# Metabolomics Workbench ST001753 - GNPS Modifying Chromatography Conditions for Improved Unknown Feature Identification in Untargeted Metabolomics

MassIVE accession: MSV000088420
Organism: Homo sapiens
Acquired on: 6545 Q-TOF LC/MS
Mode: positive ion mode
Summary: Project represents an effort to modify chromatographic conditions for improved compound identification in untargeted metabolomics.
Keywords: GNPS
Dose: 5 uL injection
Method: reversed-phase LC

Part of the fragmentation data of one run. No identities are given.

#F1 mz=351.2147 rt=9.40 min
strong (>30%): 351.212 147.115 157.100
medium (5-30%): 115.076 90.974 219.067 287.192 333.093 133.100 137.055

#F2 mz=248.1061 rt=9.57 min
strong (>30%): 158.865 84.959 127.886 114.876 117.069 174.099 202.080 56.049 173.918
medium (5-30%): 104.048

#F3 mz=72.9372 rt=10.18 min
strong (>30%): 72.937
medium (5-30%): 55.934 44.997 44.050 41.039
weak (<5%): 57.055 43.017 44.013 45.034 56.082

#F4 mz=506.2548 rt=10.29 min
strong (>30%): 488.266 465.213 331.259 148.001 460.053 470.331 59.048 303.091 405.785 159.102

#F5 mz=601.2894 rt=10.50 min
strong (>30%): 583.251 335.129 601.283 391.315 289.156 173.098 71.048 291.203 425.297
medium (5-30%): 397.160

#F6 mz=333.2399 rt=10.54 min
strong (>30%): 151.111 121.102 91.055 107.084 81.070 315.183 137.096 109.102 57.069 55.054

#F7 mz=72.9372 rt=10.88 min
strong (>30%): 72.936 45.034 55.934 57.057
medium (5-30%): 55.055 43.016 44.014
weak (<5%): 41.038 57.092 55.968

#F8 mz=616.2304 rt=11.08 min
strong (>30%): 616.238
medium (5-30%): 514.228 104.105 300.140 86.096 263.151 308.027 584.260 353.029 307.023

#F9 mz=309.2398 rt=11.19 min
strong (>30%): 197.162 95.084 149.131 165.127 183.111 163.043 86.095 247.165 135.116 199.145

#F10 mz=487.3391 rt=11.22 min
strong (>30%): 487.336
medium (5-30%): 187.144 310.103 389.343 469.325 389.262 47.069 311.289
weak (<5%): 432.356 163.113

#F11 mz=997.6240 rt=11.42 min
strong (>30%): 518.323
medium (5-30%): 519.322 104.107
weak (<5%): 997.630 667.313 518.243 459.248 532.340 496.342 318.020

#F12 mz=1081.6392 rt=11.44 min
strong (>30%): 1081.635 104.107 519.327 1013.654 518.321
medium (5-30%): 291.139 1035.514 877.165 1035.376 671.257
